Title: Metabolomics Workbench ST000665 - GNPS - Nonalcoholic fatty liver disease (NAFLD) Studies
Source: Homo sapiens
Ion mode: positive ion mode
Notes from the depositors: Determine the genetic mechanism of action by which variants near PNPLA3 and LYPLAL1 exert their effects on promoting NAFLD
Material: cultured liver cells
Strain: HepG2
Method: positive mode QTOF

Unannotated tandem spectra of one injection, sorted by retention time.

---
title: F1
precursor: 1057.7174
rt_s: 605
masses: [116.9680, 195.0362, 773.6492, 863.7074, 1057.7169]
heights: [46, 1000, 40, 62, 801]

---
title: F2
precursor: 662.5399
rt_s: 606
masses: [116.9676, 195.0361, 272.2945, 468.5132, 508.5828, 662.5387]
heights: [54, 1000, 47, 725, 384, 140]

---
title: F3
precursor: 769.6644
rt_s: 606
masses: [495.4388, 496.4422, 523.4703, 524.4733, 551.5019, 552.5050]
heights: [634, 917, 602, 1000, 188, 465]

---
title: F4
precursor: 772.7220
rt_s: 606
masses: [184.0736, 195.0362, 211.2108, 212.2074, 495.4357, 496.4389, 497.4486, 498.4506, 499.4515, 508.5775, 523.4695, 524.4726, 525.4712, 526.4800, 527.4835, 551.5013, 552.5041, 552.5219, 553.5090, 554.5149, 555.5150, 578.6680, 631.5534, 770.2179, 772.7157]
heights: [76, 20, 12, 10, 71, 152, 156, 214, 115, 11, 77, 165, 135, 229, 174, 31, 46, 13, 62, 76, 91, 10, 21, 19, 1000]

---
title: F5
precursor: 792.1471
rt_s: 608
masses: [184.0741, 185.0794, 239.2413, 508.5764, 508.5964, 509.5893, 509.6092, 519.4413, 519.4637, 521.4497, 523.4616, 523.4834, 547.4717, 549.4874, 551.5018, 577.5236, 646.7319, 651.5359, 664.7209, 664.7540, 749.5109]
heights: [44, 89, 81, 693, 163, 370, 59, 374, 90, 314, 429, 120, 184, 154, 139, 126, 300, 134, 1000, 135, 108]

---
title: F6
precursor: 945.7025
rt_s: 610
masses: [116.9672, 117.1014, 195.0350, 547.4808, 549.4841, 575.5031, 604.5482, 646.5381, 799.6904, 825.6732, 840.7964, 851.6868, 863.7266, 885.6943, 885.7377, 945.6982]
heights: [28, 32, 639, 34, 81, 81, 28, 36, 41, 60, 34, 50, 45, 149, 62, 1000]

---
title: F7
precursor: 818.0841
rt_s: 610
masses: [184.0739, 185.0746, 186.0777, 471.4324, 508.5782, 508.6080, 509.5670, 518.5266, 519.4348, 519.4557, 521.4526, 545.4461, 547.4702, 549.4842, 549.5092, 551.4971, 551.5212, 575.4952, 575.5224, 577.5016, 579.5229, 624.0461, 760.5855]
heights: [640, 91, 45, 72, 1000, 163, 201, 101, 76, 51, 114, 272, 494, 696, 78, 156, 78, 80, 80, 160, 53, 55, 306]

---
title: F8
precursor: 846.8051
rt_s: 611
masses: [237.2214, 265.2526, 311.2576, 339.2889, 547.4669, 549.4840, 573.4843, 575.4974, 576.5092, 576.8704, 577.0726, 577.5096, 601.5161, 603.5308, 829.7235, 844.0381]
heights: [80, 51, 85, 74, 820, 375, 291, 1000, 50, 46, 91, 50, 148, 276, 258, 55]

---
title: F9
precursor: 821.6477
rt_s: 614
masses: [313.2740, 521.4554, 522.4581, 523.4707, 524.4745, 547.4700, 548.4727, 549.4849, 550.4871, 551.5002, 552.5059, 575.5021, 576.5040, 577.5172, 578.5194, 804.7119, 819.1017]
heights: [63, 295, 453, 119, 204, 467, 725, 735, 1000, 139, 262, 148, 342, 264, 552, 79, 46]

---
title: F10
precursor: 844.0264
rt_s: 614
masses: [184.0735, 195.0341, 237.0869, 313.2916, 339.2864, 519.4416, 521.4520, 522.4573, 523.4646, 524.4792, 544.5375, 547.4683, 548.4722, 549.4888, 550.4890, 551.4871, 552.5096, 575.5031, 576.4826, 576.5032, 577.5197, 578.5138, 578.5332, 604.5440, 606.6341, 607.6559, 648.7380, 649.7050]
heights: [245, 227, 69, 75, 69, 86, 294, 391, 129, 201, 93, 483, 776, 756, 1000, 227, 354, 230, 132, 307, 391, 495, 149, 70, 93, 345, 96, 84]

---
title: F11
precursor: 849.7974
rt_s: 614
masses: [59.0633, 547.4714, 548.4734, 549.4769, 550.4819, 551.4916, 552.4950, 574.4836, 575.4946, 576.5026, 577.5079, 578.5105, 579.5235, 580.5267, 603.5228, 604.5275, 605.5385, 606.5412, 832.7326, 847.0353]
heights: [126, 70, 304, 538, 540, 302, 234, 108, 312, 696, 1000, 893, 68, 56, 54, 91, 80, 93, 168, 45]

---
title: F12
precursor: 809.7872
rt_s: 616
masses: [509.4553, 510.4580, 521.4553, 522.4579, 523.4713, 524.4738, 535.4706, 536.4734, 537.4857, 538.4893, 549.4863, 550.4896, 551.5009, 552.5051, 563.5021, 564.5051, 566.5211, 577.5161, 578.5206, 792.7139]
heights: [159, 274, 80, 142, 254, 444, 580, 1000, 396, 754, 331, 671, 118, 243, 279, 605, 87, 54, 131, 46]

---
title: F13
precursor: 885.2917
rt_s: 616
masses: [262.2534, 311.2581, 339.2918, 561.4865, 562.4872, 563.4967, 564.5032, 575.5004, 576.5047, 580.8257, 581.8311, 585.4877, 587.5011, 589.5133, 599.4949, 611.5021, 612.6027, 612.8843, 613.5184, 613.8857, 614.5196, 615.5286, 813.6840, 866.8307, 867.7248, 867.8311, 868.7410, 885.2829]
heights: [51, 40, 41, 121, 49, 141, 66, 365, 188, 464, 263, 114, 53, 41, 58, 41, 68, 235, 145, 125, 66, 75, 77, 345, 39, 157, 52, 1000]

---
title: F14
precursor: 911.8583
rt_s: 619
masses: [566.5244, 575.4988, 576.5032, 577.5195, 587.5003, 588.5046, 589.5151, 590.5162, 601.5187, 602.5293, 611.5034, 611.5931, 612.5001, 613.6219, 614.5182, 620.5917, 624.5087, 626.5275, 629.6027, 640.5377, 828.7258, 829.7188, 853.7106, 853.7314, 867.7178, 876.8259, 893.8439, 894.7610]
heights: [91, 149, 240, 68, 123, 104, 311, 345, 237, 247, 148, 118, 277, 81, 159, 117, 76, 80, 107, 166, 84, 1000, 85, 121, 68, 90, 941, 382]

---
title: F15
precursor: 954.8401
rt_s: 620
masses: [100.1129, 184.0722, 523.4717, 524.4846, 549.4885, 551.5076, 604.5358, 611.4604, 612.4742, 626.5115, 672.4937, 760.5854, 796.7362, 796.7610, 827.6862, 847.5282, 853.7083, 894.6752, 937.8715, 954.8336]
heights: [84, 32, 6, 9, 6, 11, 8, 9, 16, 16, 18, 141, 7, 10, 10, 8, 9, 16, 6, 1000]

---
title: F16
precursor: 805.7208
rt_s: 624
masses: [521.4530, 523.4754, 549.4844, 551.5033, 577.5162, 787.7015, 805.7261]
heights: [30, 275, 738, 664, 232, 55, 1000]

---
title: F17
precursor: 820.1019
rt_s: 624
masses: [184.0709, 185.0958, 520.4668, 521.4474, 521.4768, 547.4793, 549.4803, 551.5018, 575.4954, 762.5975]
heights: [40, 61, 102, 136, 305, 465, 381, 1000, 357, 287]

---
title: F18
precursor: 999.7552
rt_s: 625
masses: [116.9679, 195.0363, 999.7522]
heights: [49, 1000, 571]

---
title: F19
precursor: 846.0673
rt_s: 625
masses: [184.0715, 369.3458, 545.4876, 547.4325, 547.4704, 563.4897, 563.5127, 573.4905, 574.4880, 575.4888, 575.5144, 576.5074, 577.4958, 577.5257, 591.5143, 787.6124]
heights: [594, 57, 139, 209, 826, 353, 283, 143, 642, 1000, 322, 501, 537, 215, 72, 84]

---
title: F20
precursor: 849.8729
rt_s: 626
masses: [237.2215, 239.2369, 265.2526, 313.2739, 314.2772, 339.2892, 547.4703, 548.4726, 549.4830, 550.4860, 551.4994, 552.5047, 575.4985, 576.5015, 577.5134, 578.5163, 603.5317, 604.5348, 832.7421, 847.0444]
heights: [53, 41, 46, 75, 53, 47, 85, 157, 778, 1000, 208, 329, 706, 967, 755, 995, 125, 302, 186, 66]

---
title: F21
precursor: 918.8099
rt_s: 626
masses: [612.8834, 613.8878, 614.8932, 918.8137]
heights: [97, 1000, 347, 177]

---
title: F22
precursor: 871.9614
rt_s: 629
masses: [184.0748, 225.2173, 237.0760, 237.2230, 239.2399, 251.2407, 313.2787, 523.4722, 535.4693, 537.4826, 537.5275, 549.4857, 551.5022, 563.4965, 565.5203, 572.5619, 572.5952, 577.5165, 589.5038, 591.5254, 591.5564, 598.5829, 600.6232, 635.6913, 813.6420, 854.8193]
heights: [84, 45, 41, 44, 114, 69, 137, 234, 280, 738, 58, 746, 764, 1000, 592, 55, 72, 756, 69, 340, 73, 193, 49, 61, 86, 68]

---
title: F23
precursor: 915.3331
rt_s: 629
masses: [609.8652, 610.8721, 611.8787, 612.8846, 613.8911, 614.8952, 915.3290]
heights: [87, 711, 746, 496, 211, 31, 1000]

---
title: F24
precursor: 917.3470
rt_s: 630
masses: [611.8788, 612.8829, 613.8901, 614.8951, 917.3402]
heights: [182, 1000, 749, 116, 825]

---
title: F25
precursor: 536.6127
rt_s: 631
masses: [57.0730, 284.3316, 534.7156, 534.8981, 536.6086]
heights: [5, 61, 6, 112, 1000]

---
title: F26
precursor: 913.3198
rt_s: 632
masses: [577.5080, 589.5125, 591.5332, 603.5351, 604.5403, 607.8555, 608.8580, 609.8642, 610.8695, 611.8795, 612.8839, 613.5219, 613.8848, 830.7167, 830.7509, 831.7227, 831.7472, 894.8665, 913.3182]
heights: [21, 13, 15, 24, 17, 19, 248, 292, 263, 172, 93, 21, 41, 17, 12, 18, 14, 38, 1000]

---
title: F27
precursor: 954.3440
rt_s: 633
masses: [184.0757, 339.2866, 340.3384, 536.6177, 602.5185, 603.5131, 603.5626, 604.5391, 605.5309, 606.5616, 607.5488, 608.5475, 627.5446, 653.5411, 653.5770, 654.5544, 655.5493, 656.5742, 682.5792, 760.5390, 760.5756, 760.6046, 869.7459, 872.7258, 936.8425, 937.7931, 937.8428, 954.3376]
heights: [239, 266, 67, 105, 67, 67, 67, 89, 89, 172, 151, 67, 91, 104, 92, 377, 162, 46, 212, 62, 1000, 75, 147, 53, 83, 83, 138, 377]

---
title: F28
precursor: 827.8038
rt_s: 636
masses: [524.4749, 525.4760, 526.4791, 551.4994, 552.5057, 553.5080, 554.5115, 581.5422, 582.5429]
heights: [41, 71, 47, 133, 515, 1000, 792, 64, 55]

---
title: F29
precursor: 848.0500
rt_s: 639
masses: [537.4832, 547.4878, 548.4971, 548.5209, 549.4771, 551.4997, 565.5171, 574.4813, 575.5380, 576.5153, 576.5677, 577.5157, 578.5367, 579.5436, 591.5321, 593.5582]
heights: [287, 130, 88, 54, 58, 590, 1000, 133, 83, 223, 55, 160, 138, 83, 42, 166]

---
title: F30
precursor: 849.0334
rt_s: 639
masses: [547.4728, 549.4872, 551.4926, 575.5023, 577.5146, 579.5307, 603.5345]
heights: [71, 1000, 104, 722, 988, 125, 95]

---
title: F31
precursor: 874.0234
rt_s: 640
masses: [184.0730, 265.2511, 537.5143, 549.4902, 551.5005, 563.4993, 565.5151, 573.4796, 574.4892, 575.5016, 576.5085, 577.5173, 578.5231, 579.5366, 591.5316, 593.5434, 600.4989, 600.5997, 601.5269, 602.5080, 603.5310, 605.5560, 619.5656, 800.7214, 815.6977, 856.7687, 856.8406]
heights: [122, 41, 41, 99, 128, 249, 734, 60, 74, 115, 42, 761, 42, 40, 1000, 94, 41, 63, 86, 56, 89, 120, 71, 121, 50, 86, 97]

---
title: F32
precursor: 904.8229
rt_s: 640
masses: [576.5053, 577.5111, 578.5203, 579.5236, 602.5203, 603.5318, 604.5345, 605.5374, 606.5521, 607.5535, 630.5517, 631.5566, 632.5674, 633.5708, 887.7944, 904.8167]
heights: [103, 134, 115, 113, 44, 488, 997, 1000, 63, 71, 92, 142, 93, 118, 176, 834]

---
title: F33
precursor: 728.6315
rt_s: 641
masses: [301.2904, 313.2923, 329.2461, 383.3673, 711.5841, 711.6129, 728.6312]
heights: [179, 105, 42, 1000, 41, 48, 466]

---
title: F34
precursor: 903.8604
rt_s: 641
masses: [265.2544, 339.2907, 575.5037, 576.5071, 577.5190, 578.5216, 601.5197, 602.5236, 603.5319, 604.5355, 605.5542, 606.5505, 629.5499, 630.5539, 631.5674, 632.5697, 886.7935, 900.9222]
heights: [53, 48, 120, 199, 181, 276, 79, 150, 783, 1000, 119, 217, 129, 258, 104, 226, 244, 52]

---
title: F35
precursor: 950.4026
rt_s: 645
masses: [612.8850, 613.8889, 644.9529, 645.9454, 646.9506, 950.4051]
heights: [29, 240, 23, 503, 33, 1000]

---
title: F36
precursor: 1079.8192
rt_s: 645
masses: [116.9671, 195.0356, 885.7744, 1079.8055]
heights: [35, 785, 198, 1000]

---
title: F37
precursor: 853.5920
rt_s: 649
masses: [239.2368, 524.4731, 551.4985, 552.5015, 579.5285, 580.5319, 608.5664]
heights: [41, 40, 713, 809, 837, 1000, 86]

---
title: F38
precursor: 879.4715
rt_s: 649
masses: [549.4844, 550.4860, 551.4999, 552.5028, 577.5125, 578.5158, 579.5273, 580.5306, 605.5433, 606.5470, 607.5615, 608.5621, 862.7862, 876.9838]
heights: [50, 51, 236, 227, 1000, 775, 968, 724, 968, 784, 78, 91, 61, 42]

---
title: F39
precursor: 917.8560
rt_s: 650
masses: [576.5020, 577.5169, 578.5145, 589.5163, 590.5239, 591.5303, 592.5343, 594.5543, 603.5364, 604.5312, 605.5470, 606.5491, 615.5270, 615.6305, 616.5402, 617.5479, 618.5504, 620.5676, 630.5515, 631.5622, 632.5607, 643.5663, 644.5677, 645.5766, 646.5797, 858.7609, 899.8891, 900.8077]
heights: [49, 49, 68, 111, 172, 82, 163, 60, 241, 450, 97, 208, 73, 70, 182, 488, 1000, 81, 102, 79, 156, 143, 220, 62, 139, 65, 425, 206]

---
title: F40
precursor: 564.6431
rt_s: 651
masses: [256.3004, 284.3313, 312.3624, 340.3940, 562.8376, 564.6396]
heights: [6, 12, 14, 7, 48, 1000]

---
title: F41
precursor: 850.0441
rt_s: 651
masses: [339.2798, 521.4837, 522.4927, 549.4857, 549.5169, 550.4930, 550.5246, 551.5091, 552.4963, 562.5182, 563.5299, 564.5452, 565.6486, 566.6524, 575.4998, 575.5383, 576.5210, 577.5226, 577.5561, 578.5200, 579.5346, 590.5624, 603.5352, 604.5461, 832.7529, 832.7888, 847.1288]
heights: [48, 52, 87, 356, 222, 695, 344, 41, 46, 59, 77, 153, 117, 40, 181, 253, 1000, 358, 47, 643, 157, 68, 54, 146, 53, 126, 48]

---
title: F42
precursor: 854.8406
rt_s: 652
masses: [551.5013, 552.5054, 553.5081, 579.5329, 580.5358, 581.5389, 609.5707]
heights: [201, 588, 610, 261, 877, 1000, 40]

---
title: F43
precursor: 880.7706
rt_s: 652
masses: [550.4899, 551.4975, 552.5043, 553.5087, 577.5172, 578.5197, 579.5240, 580.5347, 581.5379, 605.5481, 606.5507, 607.5540, 608.5677, 609.5706, 863.7955, 877.9907]
heights: [60, 103, 137, 126, 326, 886, 1000, 810, 811, 262, 800, 894, 102, 120, 65, 51]

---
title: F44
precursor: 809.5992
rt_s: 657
masses: [321.2104, 369.3501, 381.2285, 524.4631, 551.5035, 552.5021, 564.6395, 626.5128, 749.5709]
heights: [125, 349, 98, 49, 79, 181, 140, 52, 1000]

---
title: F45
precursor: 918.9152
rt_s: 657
masses: [549.4852, 563.5013, 577.5169, 589.5162, 591.5321, 603.5322, 605.5482, 617.5476, 619.5621, 631.5638, 633.5799, 645.5782, 647.5952, 659.5938, 673.6084, 901.8143]
heights: [62, 94, 255, 87, 393, 308, 502, 445, 1000, 212, 167, 413, 160, 51, 42, 95]

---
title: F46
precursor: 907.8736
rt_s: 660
masses: [523.4707, 524.4740, 551.5009, 552.5043, 577.5160, 578.5201, 579.5324, 580.5356, 605.5474, 606.5510, 607.5632, 608.5660, 633.5785, 634.5822, 661.6080, 662.6134, 890.8216, 904.9329]
heights: [63, 88, 177, 265, 169, 274, 303, 505, 597, 1000, 299, 559, 497, 948, 43, 127, 62, 46]

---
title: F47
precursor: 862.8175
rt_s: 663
masses: [547.4706, 563.5364, 565.5544, 575.4987, 577.5154, 589.5537, 591.5673, 617.5829, 619.5987, 845.7918, 862.8130]
heights: [71, 629, 93, 65, 203, 752, 974, 53, 74, 197, 1000]

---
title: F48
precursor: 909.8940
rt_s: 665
masses: [551.4957, 552.5029, 553.5073, 554.5112, 577.5157, 578.5206, 579.5252, 580.5308, 581.5408, 582.5423, 605.5504, 606.5534, 607.5569, 608.5627, 609.5715, 610.5744, 633.5779, 634.5814, 635.5873, 636.5909, 637.6024, 638.6058, 663.6207, 664.6229, 892.8310, 906.9321]
heights: [66, 76, 69, 40, 55, 254, 438, 387, 180, 114, 101, 491, 957, 1000, 634, 514, 48, 310, 608, 566, 83, 80, 63, 73, 51, 44]

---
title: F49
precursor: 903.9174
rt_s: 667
masses: [603.5320, 604.5369, 886.7879]
heights: [461, 1000, 52]

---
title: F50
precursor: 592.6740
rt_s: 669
masses: [284.3316, 340.3938, 590.7805, 592.6708]
heights: [13, 15, 60, 1000]

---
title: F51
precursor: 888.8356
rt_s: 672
masses: [547.4676, 549.4857, 575.4995, 577.5196, 589.5287, 592.6738, 603.5327, 605.5446, 619.5989, 631.5600, 888.8306]
heights: [96, 66, 1000, 101, 42, 169, 341, 68, 60, 43, 804]
